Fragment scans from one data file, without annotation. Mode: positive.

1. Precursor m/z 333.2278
- Strong [above 33% of base peak]: 73.0468 / 135.1168 / 153.1275 / 243.1776 / 317.1964 / 333.2278
- Medium [8-33%]: 69.0699 / 75.0262 / 95.0605 / 97.0646 / 103.0574 / 147.0657 / 151.1120 / 154.0975 / 154.1304 / 227.1461 / 241.1618 / 244.1804 / 301.1648 / 318.1981 / 331.2121
- Weak [below 8%]: 83.0855

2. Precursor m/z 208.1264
- Strong [above 33% of base peak]: 95.0604 / 136.0869 / 154.0974 / 208.1264
- Medium [8-33%]: 94.0524 / 112.0869 / 123.0914 / 166.0921 / 167.0997
- Weak [below 8%]: 58.0654 / 60.0444 / 73.0468 / 75.0260 / 96.0639 / 128.1069 / 135.0917 / 137.0904 / 155.1004 / 168.1026 / 169.1151 / 182.1279 / 194.1289

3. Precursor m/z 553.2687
- Strong [above 33% of base peak]: 73.0468 / 259.1181 / 283.1181 / 537.2376
- Medium [8-33%]: 75.0261 / 136.0868 / 147.0656 / 255.1223 / 260.1198 / 284.1199 / 333.1365 / 345.1734 / 357.1368 / 373.1681 / 419.1918 / 538.2390 / 539.2372
- Weak [below 8%]: 191.0915 / 346.1739 / 374.1697 / 420.1938 / 447.1864

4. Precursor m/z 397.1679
- Strong [above 33% of base peak]: 73.0468 / 307.1180 / 381.1369 / 397.1678
- Medium [8-33%]: 219.0468 / 308.1194 / 382.1384 / 383.1360
- Weak [below 8%]: 74.0474 / 75.0260 / 75.0437 / 91.0564 / 147.0656 / 191.0523 / 220.0494 / 265.1073 / 293.1015 / 293.1389 / 309.1168 / 353.1778 / 384.1366 / 393.2106

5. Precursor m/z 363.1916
- Strong [above 33% of base peak]: 347.1603 / 363.1916
- Medium [8-33%]: 60.0445 / 73.0466 / 348.1620
- Weak [below 8%]: 58.0653 / 74.0461 / 75.0261 / 86.0597 / 88.0756 / 116.0528 / 132.0831 / 232.1148 / 273.1419 / 275.1196 / 290.1393 / 291.1490 / 303.1465 / 304.1541 / 305.1562 / 349.1595 / 361.1748

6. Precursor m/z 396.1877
- Strong [above 33% of base peak]: 136.0617
- Medium [8-33%]: 73.0467 / 103.0574 / 164.0929
- Weak [below 8%]: 75.0262 / 81.0335 / 104.0590 / 117.0727 / 129.0730 / 135.0537 / 137.0646 / 145.0675 / 147.0654 / 155.0522 / 162.0772 / 164.0562 / 165.0958 / 176.0927 / 219.0865 / 245.1023 / 380.1568 / 396.1877

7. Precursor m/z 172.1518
- Strong [above 33% of base peak]: 144.1204 / 158.1361
- Medium [8-33%]: 159.1383 / 172.1518
- Weak [below 8%]: 57.0700 / 100.1123 / 118.1048 / 145.1225 / 146.1176 / 160.1335

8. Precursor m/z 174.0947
- Strong [above 33% of base peak]: 56.0496
- Medium [8-33%]: 84.0808 / 130.0683 / 158.0634 / 174.0947
- Weak [below 8%]: 55.0418 / 57.0529 / 57.0699 / 73.0469 / 75.0262 / 83.0368 / 84.0445 / 96.0809 / 112.0759 / 128.0891 / 159.0648

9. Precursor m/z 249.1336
- Strong [above 33% of base peak]: 131.0888 / 205.1077
- Medium [8-33%]: 73.0469 / 132.0908 / 147.0657 / 233.1026
- Weak [below 8%]: 59.0492 / 75.0262 / 133.0860 / 143.0523 / 148.0667 / 149.0629 / 163.0970 / 206.1091 / 207.1055 / 234.1041 / 235.1007 / 249.1337

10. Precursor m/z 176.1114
- Strong [above 33% of base peak]: 58.0654 / 160.0790 / 176.1114
- Medium [8-33%]: 174.0948
- Weak [below 8%]: 56.0495 / 59.0685 / 73.0469 / 75.0262 / 86.0602 / 86.0965 / 98.0966 / 103.0211 / 114.0914 / 117.0367 / 147.0837 / 158.0998 / 161.0809 / 162.0767

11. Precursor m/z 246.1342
- Strong [above 33% of base peak]: 128.0890 / 202.1079 / 230.1030 / 246.1342
- Medium [8-33%]: 56.0495 / 73.0469 / 147.0655 / 156.0840 / 184.1154 / 203.1091 / 231.1043
- Weak [below 8%]: 75.0261 / 129.0913 / 130.0862 / 156.1202 / 157.0861 / 158.0631 / 174.0943 / 196.1149 / 204.1055 / 228.1236 / 232.1005

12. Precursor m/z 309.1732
- Strong [above 33% of base peak]: 103.0574 / 129.0730
- Medium [8-33%]: 73.0468 / 147.0656 / 177.0762 / 219.1231 / 293.1420
- Weak [below 8%]: 74.0477 / 75.0262 / 104.0591 / 105.0543 / 117.0366 / 130.0749 / 131.0524 / 131.0698 / 148.0663 / 149.0627 / 178.0771 / 203.0920 / 205.1074 / 294.1434 / 309.1732

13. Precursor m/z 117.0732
- Strong [above 33% of base peak]: 73.0468 / 103.0574
- Medium [8-33%]: 75.0260 / 81.0335
- Weak [below 8%]: 69.0335 / 74.0474 / 82.0369 / 83.0491 / 85.0649 / 91.0571 / 103.0211 / 104.0590 / 105.0542 / 117.0732

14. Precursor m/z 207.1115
- Strong [above 33% of base peak]: 155.1180 / 169.0584 / 177.1197
- Medium [8-33%]: 58.0288 / 104.0495 / 134.0597 / 156.1208 / 178.1231 / 193.0970
- Weak [below 8%]: 56.0617 / 68.9944 / 72.0808 / 96.0058 / 98.0964 / 99.0553 / 100.1115 / 119.0369 / 124.0369 / 132.0809 / 161.0710 / 170.0606 / 194.0986

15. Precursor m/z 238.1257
- Strong [above 33% of base peak]: 73.0468 / 89.0418 / 103.0574 / 119.0523 / 148.0757 / 176.0891
- Medium [8-33%]: 104.0495 / 105.0338 / 177.0914 / 192.0839 / 206.0995 / 238.1257
- Weak [below 8%]: 75.0260 / 91.0558 / 105.0538 / 105.0727 / 118.0650 / 120.0538 / 132.0806 / 149.0787 / 193.0861 / 204.1203

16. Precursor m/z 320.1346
- Strong [above 33% of base peak]: 158.0995 / 160.0789 / 202.0894 / 230.0843 / 304.1032 / 320.1346
- Medium [8-33%]: 60.0444 / 73.0468 / 75.0261 / 203.0916 / 231.0863
- Weak [below 8%]: 112.0394 / 116.0525 / 159.1006 / 161.0809 / 173.0630 / 204.0867 / 214.0528 / 232.0835 / 245.0661 / 278.1243 / 305.1048

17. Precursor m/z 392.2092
- Strong [above 33% of base peak]: 73.0468 / 117.0729 / 219.1230
- Medium [8-33%]: 75.0261 / 131.0522 / 147.0654 / 160.0788 / 171.0835 / 191.0915 / 293.1418
- Weak [below 8%]: 118.0747 / 133.0679 / 140.0706 / 142.0685 / 174.0943 / 189.0757 / 200.0910 / 203.0918 / 217.1070 / 220.1244 / 234.0973 / 302.1594

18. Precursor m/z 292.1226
- Strong [above 33% of base peak]: 128.0318
- Medium [8-33%]: 73.0468 / 102.0371 / 174.0766 / 202.0717
- Weak [below 8%]: 58.0289 / 75.0260 / 103.0217 / 108.0253 / 110.0213 / 128.0887 / 129.0354 / 130.0325 / 147.0648 / 160.0795 / 176.0723 / 203.0737 / 204.0684 / 220.0822 / 246.1341 / 248.0944 / 276.0902

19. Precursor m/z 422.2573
- Strong [above 33% of base peak]: 73.0468 / 406.2263 / 422.2573
- Medium [8-33%]: 75.0260 / 103.0573 / 117.0729 / 157.1041 / 277.1523 / 332.2070 / 407.2278 / 408.2249
- Weak [below 8%]: 74.0469 / 91.0572 / 101.0415 / 129.0729 / 131.0888 / 143.0887 / 145.1041 / 187.1018 / 247.1534 / 333.2083 / 420.2421

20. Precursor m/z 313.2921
- Strong [above 33% of base peak]: 57.0699 / 71.0856 / 73.0469 / 83.0856 / 91.0574 / 97.1012 / 103.0574 / 111.1169 / 299.2765
- Medium [8-33%]: 69.0699 / 75.0261 / 85.1012 / 119.0887 / 125.1324 / 300.2793 / 313.2921
- Weak [below 8%]: 55.0543 / 92.0582 / 93.0543 / 98.1048 / 99.1169 / 139.1481

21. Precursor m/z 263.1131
- Strong [above 33% of base peak]: 73.0469 / 129.0730 / 147.0657 / 263.1131
- Medium [8-33%]: 130.0750 / 148.0667 / 173.0629 / 247.0817
- Weak [below 8%]: 56.0257 / 57.0335 / 74.0476 / 75.0261 / 83.0130 / 117.0364 / 131.0700 / 149.0628 / 157.0317 / 174.0648 / 203.0917 / 218.1152 / 248.0832 / 249.0799

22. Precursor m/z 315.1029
- Strong [above 33% of base peak]: 299.0717 / 315.1029
- Medium [8-33%]: 73.0469 / 300.0726 / 301.0698
- Weak [below 8%]: 133.0135 / 211.0007 / 302.0706

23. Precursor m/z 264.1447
- Strong [above 33% of base peak]: 146.0996
- Medium [8-33%]: 56.0495 / 73.0469 / 130.0682 / 147.1015 / 158.0633 / 174.0946 / 248.1133 / 264.1447
- Weak [below 8%]: 74.0602 / 75.0262 / 84.0444 / 102.0549 / 103.0574 / 146.0633 / 147.0658 / 148.0967 / 174.1304 / 175.0965 / 220.1185 / 249.1146 / 250.1106

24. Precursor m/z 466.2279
- Strong [above 33% of base peak]: 73.0470 / 80.0497 / 103.0577 / 131.0764
- Medium [8-33%]: 75.0262 / 144.0843 / 170.0998 / 198.0946 / 288.1449 / 362.1642 / 452.2143
- Weak [below 8%]: 108.0445 / 116.0529 / 117.0369 / 132.0781 / 147.0661 / 204.0994 / 231.0868 / 272.1133 / 289.1468 / 378.1953 / 453.2152

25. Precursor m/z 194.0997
- Strong [above 33% of base peak]: 178.0684 / 194.0997
- Medium [8-33%]: 73.0469 / 104.0495 / 122.0601 / 179.0707
- Weak [below 8%]: 75.0261 / 91.0568 / 105.0336 / 105.0527 / 116.0525 / 119.0886 / 132.0807 / 135.0625 / 176.0891 / 180.0659 / 192.0840

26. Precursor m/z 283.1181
- Strong [above 33% of base peak]: 73.0468 / 193.0680 / 267.0868
- Medium [8-33%]: 151.0574 / 194.0704 / 268.0888 / 283.1181
- Weak [below 8%]: 74.0478 / 75.0437 / 135.0262 / 149.0602 / 179.0887 / 191.0886 / 195.0660 / 239.1284 / 240.1302 / 269.0852 / 279.1596

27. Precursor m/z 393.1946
- Strong [above 33% of base peak]: 73.0468 / 213.0942 / 275.1492 / 377.1635
- Medium [8-33%]: 75.0260 / 113.0596 / 141.0546 / 147.0654 / 169.1040 / 214.0965 / 259.1540 / 261.1337 / 276.1506 / 287.1129 / 303.1438 / 349.1679 / 378.1643 / 379.1617
- Weak [below 8%]: 69.0699 / 71.0490 / 91.0574 / 203.1096

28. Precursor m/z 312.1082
- Strong [above 33% of base peak]: 222.0581 / 296.0769
- Medium [8-33%]: 73.0468 / 147.0655 / 150.0185 / 223.0602 / 312.1082
- Weak [below 8%]: 75.0261 / 91.0572 / 106.0287 / 134.0598 / 148.0661 / 149.0631 / 178.0507 / 194.0629 / 196.0776 / 224.0563 / 297.0790 / 298.0749

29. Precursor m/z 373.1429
- Strong [above 33% of base peak]: 73.0468 / 357.1118 / 373.1429
- Medium [8-33%]: 75.0262 / 255.0979 / 283.0927 / 358.1128 / 359.1098
- Weak [below 8%]: 74.0472 / 75.0434 / 91.0574 / 100.0211 / 116.0524 / 147.0655 / 211.0532 / 256.1004 / 284.0945 / 285.0716 / 285.0890 / 301.1036 / 329.1532 / 360.1101

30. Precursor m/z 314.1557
- Strong [above 33% of base peak]: 104.0495 / 179.0887 / 224.1069
- Medium [8-33%]: 73.0467 / 105.0527 / 107.0491 / 180.0910 / 225.1101 / 252.1382 / 298.1256
- Weak [below 8%]: 75.0260 / 79.0541 / 89.0415 / 103.0415 / 105.0334 / 132.0444 / 132.0805 / 193.0881 / 194.0957 / 236.1099 / 264.1377 / 299.1277

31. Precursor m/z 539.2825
- Strong [above 33% of base peak]: 73.0468 / 269.1314 / 523.2511 / 524.2524
- Medium [8-33%]: 87.0552 / 129.0659 / 133.0681 / 147.0654 / 201.1055 / 202.1122 / 205.1076 / 227.1207 / 231.1162 / 246.1337 / 300.1445 / 319.1573 / 525.2501 / 539.2825
- Weak [below 8%]: 173.0864 / 270.1339 / 359.1818 / 449.2312

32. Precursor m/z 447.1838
- Strong [above 33% of base peak]: 105.0335 / 431.1529 / 447.1838
- Medium [8-33%]: 73.0468 / 432.1543 / 433.1522
- Weak [below 8%]: 74.0470 / 75.0261 / 75.0436 / 77.0382 / 91.0566 / 106.0374 / 359.1119 / 369.1375 / 370.1370 / 375.1432 / 434.1534

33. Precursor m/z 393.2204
- Strong [above 33% of base peak]: 174.1129
- Medium [8-33%]: 73.0467 / 175.1138 / 232.1151 / 377.1891 / 378.1906
- Weak [below 8%]: 59.0492 / 74.0427 / 75.0261 / 86.0422 / 100.0580 / 102.0733 / 146.0812 / 176.1098 / 218.0987 / 233.1179 / 234.1121 / 260.1462 / 305.1498 / 379.1887 / 380.1907 / 393.2204

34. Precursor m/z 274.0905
- Strong [above 33% of base peak]: 110.0214 / 147.0658 / 162.0385 / 274.0905
- Medium [8-33%]: 128.0319 / 148.0666 / 151.0409 / 163.0398 / 166.0131 / 204.0872 / 258.0589
- Weak [below 8%]: 77.0220 / 86.0422 / 88.0193 / 134.0431 / 136.0569 / 138.0179 / 140.0318 / 149.0628 / 184.0400 / 192.0670 / 259.0591

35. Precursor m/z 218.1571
- Strong [above 33% of base peak]: 202.1259 / 218.1571
- Medium [8-33%]: 57.0699 / 72.0443 / 128.1069 / 188.1097 / 203.1275
- Weak [below 8%]: 56.0621 / 73.0469 / 76.0262 / 100.0756 / 129.1100 / 144.1206 / 146.0632 / 146.1172 / 158.1350 / 159.1186 / 162.0945 / 172.1530 / 189.1115 / 204.1231 / 216.1416

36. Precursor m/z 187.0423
- Strong [above 33% of base peak]: 113.0235 / 187.0423
- Medium [8-33%]: 73.0469 / 171.0471
- Weak [below 8%]: 53.0020 / 55.0178 / 58.9944 / 74.0476 / 75.0262 / 85.0287 / 87.0441 / 89.0420 / 91.0573 / 99.0077 / 114.0274 / 115.0384 / 127.0389 / 131.0341 / 143.0518 / 171.0826 / 172.0487

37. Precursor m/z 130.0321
- Strong [above 33% of base peak]: 69.0449 / 70.0653 / 130.0321
- Medium [8-33%]: 73.0468 / 82.0652
- Weak [below 8%]: 56.0496 / 68.0498 / 71.0685 / 74.0235 / 75.0261 / 83.0687 / 91.0576 / 97.0760 / 100.0581 / 114.0733

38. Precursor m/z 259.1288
- Strong [above 33% of base peak]: 218.1029
- Medium [8-33%]: 73.0468 / 114.0734 / 141.0843 / 146.0634 / 215.1033 / 219.1042
- Weak [below 8%]: 69.0447 / 70.0652 / 75.0262 / 82.0655 / 100.0578 / 130.0321 / 147.0653 / 174.0947 / 187.0897 / 202.0714 / 216.1055 / 220.1008 / 225.1210 / 243.0978 / 259.1288

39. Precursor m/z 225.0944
- Strong [above 33% of base peak]: 73.0469 / 135.0443 / 209.0631 / 225.0944
- Medium [8-33%]: 181.1044 / 210.0654
- Weak [below 8%]: 74.0476 / 75.0439 / 92.0258 / 109.0650 / 136.0478 / 137.0595 / 153.0550 / 165.0733 / 182.1066 / 211.0618 / 221.1358

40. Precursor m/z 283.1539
- Strong [above 33% of base peak]: 193.1045 / 267.1234
- Medium [8-33%]: 73.0469 / 121.0651 / 179.0889 / 194.1072 / 221.1358 / 267.0983 / 268.1250
- Weak [below 8%]: 75.0260 / 103.0575 / 147.0659 / 180.0915 / 195.0833 / 195.1028 / 222.1383 / 233.1356 / 269.1220 / 281.1384 / 283.1539

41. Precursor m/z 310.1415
- Strong [above 33% of base peak]: 221.0994
- Medium [8-33%]: 149.0599 / 222.1019 / 295.1182
- Weak [below 8%]: 55.0182 / 73.0469 / 75.0262 / 147.0656 / 163.0964 / 177.0732 / 179.0884 / 192.0966 / 223.0981 / 249.1305 / 250.1332 / 261.1304 / 296.1197 / 297.1166 / 310.1415

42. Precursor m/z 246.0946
- Strong [above 33% of base peak]: 156.0445 / 230.0633 / 246.0947
- Medium [8-33%]: 73.0468 / 157.0477 / 184.0758
- Weak [below 8%]: 75.0253 / 128.0494 / 185.0791 / 196.0756 / 202.1048 / 231.0657 / 232.0624

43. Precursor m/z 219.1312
- Strong [above 33% of base peak]: 219.1312
- Medium [8-33%]: 147.0918 / 217.1157
- Weak [below 8%]: 59.0312 / 73.0469 / 75.0262 / 145.0758 / 146.0835 / 148.0951 / 175.1229 / 187.1230 / 203.0999 / 204.1012

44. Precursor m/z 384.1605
- Strong [above 33% of base peak]: 73.0469 / 295.1182 / 369.1370
- Medium [8-33%]: 75.0262 / 267.1230 / 296.1194 / 370.1385 / 371.1356 / 384.1605
- Weak [below 8%]: 74.0480 / 147.0655 / 163.0965 / 223.0783 / 268.1250 / 295.1534 / 297.1163 / 307.1523 / 323.1490 / 335.1492 / 341.1413 / 342.1436 / 372.1380

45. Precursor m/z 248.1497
- Strong [above 33% of base peak]: 130.1048 / 158.0996 / 204.1235 / 232.1185
- Medium [8-33%]: 58.0652 / 248.1497
- Weak [below 8%]: 73.0470 / 86.0602 / 86.0966 / 131.1065 / 132.1018 / 147.0656 / 159.1014 / 160.0790 / 160.0967 / 175.0602 / 176.1103 / 205.1245 / 206.1209 / 233.1201 / 234.1159 / 246.1341

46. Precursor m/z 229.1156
- Strong [above 33% of base peak]: 202.1048
- Medium [8-33%]: 203.1076 / 229.1156
- Weak [below 8%]: 73.0470 / 129.0574 / 130.0650 / 204.1035 / 213.0847

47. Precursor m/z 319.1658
- Strong [above 33% of base peak]: 202.1048 / 303.1346 / 319.1658
- Medium [8-33%]: 73.0468 / 203.1114 / 304.1363
- Weak [below 8%]: 75.0261 / 90.0736 / 91.0572 / 116.0527 / 130.0651 / 188.0909 / 204.1162 / 228.1074 / 229.1154 / 230.1358 / 231.1327 / 246.1184 / 247.1261 / 257.1461 / 305.1330 / 317.1500

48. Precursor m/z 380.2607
- Strong [above 33% of base peak]: 209.0993
- Medium [8-33%]: 172.1700 / 210.1017
- Weak [below 8%]: 59.0368 / 73.0469 / 137.0598 / 154.1590 / 156.1382 / 170.1539 / 179.0524 / 184.1693 / 195.0834 / 200.2008 / 211.0984 / 237.1306 / 244.2085 / 249.1306 / 364.2301 / 365.2322 / 378.2458 / 380.2607

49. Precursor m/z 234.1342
- Strong [above 33% of base peak]: 116.0891 / 144.0840 / 190.1081 / 218.1031
- Medium [8-33%]: 73.0469 / 219.1040 / 232.1184 / 234.1342
- Weak [below 8%]: 72.0445 / 72.0809 / 75.0262 / 117.0908 / 118.0864 / 145.0858 / 146.0634 / 146.0811 / 147.0655 / 162.0947 / 175.0605 / 191.1087 / 192.1055 / 220.1000

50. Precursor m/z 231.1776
- Strong [above 33% of base peak]: 141.1275 / 215.1462 / 229.1618 / 231.1776
- Medium [8-33%]: 57.0700 / 71.0857 / 73.0469 / 75.0260 / 117.0367 / 123.1170 / 139.1118 / 216.1487
- Weak [below 8%]: 55.0543 / 67.0544 / 69.0700 / 81.0698 / 83.0859 / 97.1014 / 111.1171 / 119.0888 / 125.0963 / 142.1307

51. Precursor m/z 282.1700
- Strong [above 33% of base peak]: 102.0735 / 266.1393
- Medium [8-33%]: 73.0470 / 120.0809 / 192.1206
- Weak [below 8%]: 75.0261 / 91.0558 / 103.0743 / 104.0703 / 105.0700 / 147.0657 / 148.1122 / 176.0889 / 179.0888 / 193.1227 / 194.0998 / 204.1234 / 220.1516 / 267.1413 / 268.1375 / 280.1548 / 282.1700

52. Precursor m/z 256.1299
- Strong [above 33% of base peak]: 240.0986 / 256.1299
- Medium [8-33%]: 241.1000
- Weak [below 8%]: 98.0423 / 100.0215 / 114.0733 / 142.1048 / 242.0963 / 254.1142

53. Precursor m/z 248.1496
- Strong [above 33% of base peak]: 130.1048 / 158.0997 / 204.1237 / 232.1186
- Medium [8-33%]: 58.0652 / 73.0469 / 131.1063 / 204.0987 / 248.1496
- Weak [below 8%]: 86.0600 / 86.0962 / 132.1017 / 147.0656 / 159.1015 / 160.0791 / 175.0606 / 176.1104 / 205.1247 / 206.1207 / 233.1201 / 234.1163 / 246.1342

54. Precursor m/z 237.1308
- Strong [above 33% of base peak]: 73.0469 / 147.0806 / 221.0995
- Medium [8-33%]: 222.1020 / 237.1308
- Weak [below 8%]: 74.0479 / 75.0437 / 103.0542 / 105.0335 / 133.0643 / 148.0839 / 177.1096 / 179.0520 / 193.0678 / 195.0839 / 223.0984 / 235.1152

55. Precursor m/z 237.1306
- Strong [above 33% of base peak]: 215.2008
- Medium [8-33%]: 147.0806 / 181.1590 / 213.1851 / 221.0993
- Weak [below 8%]: 55.0544 / 57.0699 / 69.0699 / 71.0857 / 74.0363 / 87.0442 / 97.1013 / 115.0755 / 148.0838 / 149.1324 / 163.1483 / 167.1433 / 183.1745 / 214.1891 / 216.2041 / 222.1014 / 237.1306

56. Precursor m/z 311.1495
- Strong [above 33% of base peak]: 193.1046
- Medium [8-33%]: 73.0469 / 147.0658 / 194.1069 / 267.1234 / 295.1184
- Weak [below 8%]: 75.0264 / 103.0569 / 104.0620 / 118.0416 / 131.0491 / 131.0855 / 143.0857 / 177.0911 / 195.1027 / 221.0994 / 221.1355 / 233.1355 / 268.1249 / 280.1313 / 296.1203 / 311.1495

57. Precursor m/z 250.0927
- Strong [above 33% of base peak]: 104.0529
- Medium [8-33%]: 160.0427 / 202.0895 / 222.0980
- Weak [below 8%]: 56.0495 / 61.0107 / 73.0469 / 75.0262 / 85.0158 / 105.0558 / 106.0488 / 117.0368 / 132.0479 / 160.0781 / 161.0455 / 162.0386 / 175.0658 / 186.0577 / 203.0916 / 223.0996 / 234.0613 / 250.0927

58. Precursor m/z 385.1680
- Strong [above 33% of base peak]: 73.0469 / 295.1181 / 369.1371
- Medium [8-33%]: 75.0261 / 147.0656 / 219.0868 / 223.0786 / 251.1097 / 267.1232 / 296.1201 / 341.1419 / 370.1387
- Weak [below 8%]: 91.0577 / 220.0880 / 224.0811 / 252.1118 / 268.1251 / 297.1170 / 323.1497 / 335.1495 / 342.1439 / 371.1357

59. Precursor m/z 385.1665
- Strong [above 33% of base peak]: 267.1232 / 369.1371
- Medium [8-33%]: 73.0469 / 179.0522 / 268.1250 / 295.1545 / 370.1389 / 385.1665
- Weak [below 8%]: 74.0471 / 75.0260 / 97.1014 / 180.0556 / 269.1213 / 270.1227 / 296.1566 / 307.1541 / 371.1361 / 372.1360

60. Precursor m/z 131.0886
- Strong [above 33% of base peak]: 131.0886
- Medium [8-33%]: 73.0469 / 117.0730
- Weak [below 8%]: 58.0285 / 59.0491 / 66.0211 / 74.0477 / 75.0262 / 119.0862

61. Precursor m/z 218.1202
- Strong [above 33% of base peak]: 73.0468 / 89.0417 / 100.0577
- Medium [8-33%]: 70.0651 / 105.0730 / 218.1202
- Weak [below 8%]: 56.0495 / 59.0311 / 68.0495 / 74.0479 / 75.0436 / 90.0427 / 91.0386 / 101.0592 / 102.0545 / 103.0573 / 116.0525 / 142.1044 / 144.0474 / 186.0939 / 202.0889

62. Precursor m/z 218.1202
- Strong [above 33% of base peak]: 70.0651 / 73.0468 / 100.0757 / 128.0704 / 202.0889
- Medium [8-33%]: 89.0418 / 218.1202
- Weak [below 8%]: 56.0621 / 59.0493 / 71.0686 / 74.0472 / 75.0260 / 98.0963 / 101.0790 / 105.0729 / 110.0964 / 129.0737 / 142.1044 / 186.0940 / 188.1096 / 203.0905 / 216.1043

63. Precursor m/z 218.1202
- Strong [above 33% of base peak]: 70.0652 / 73.0469 / 100.0757 / 128.0705 / 202.0890
- Medium [8-33%]: 218.1202
- Weak [below 8%]: 59.0311 / 59.0492 / 68.0495 / 71.0685 / 74.0477 / 75.0261 / 89.0417 / 98.0962 / 101.0792 / 105.0730 / 129.0739 / 142.1045 / 186.0940 / 188.1096 / 203.0908 / 216.1045
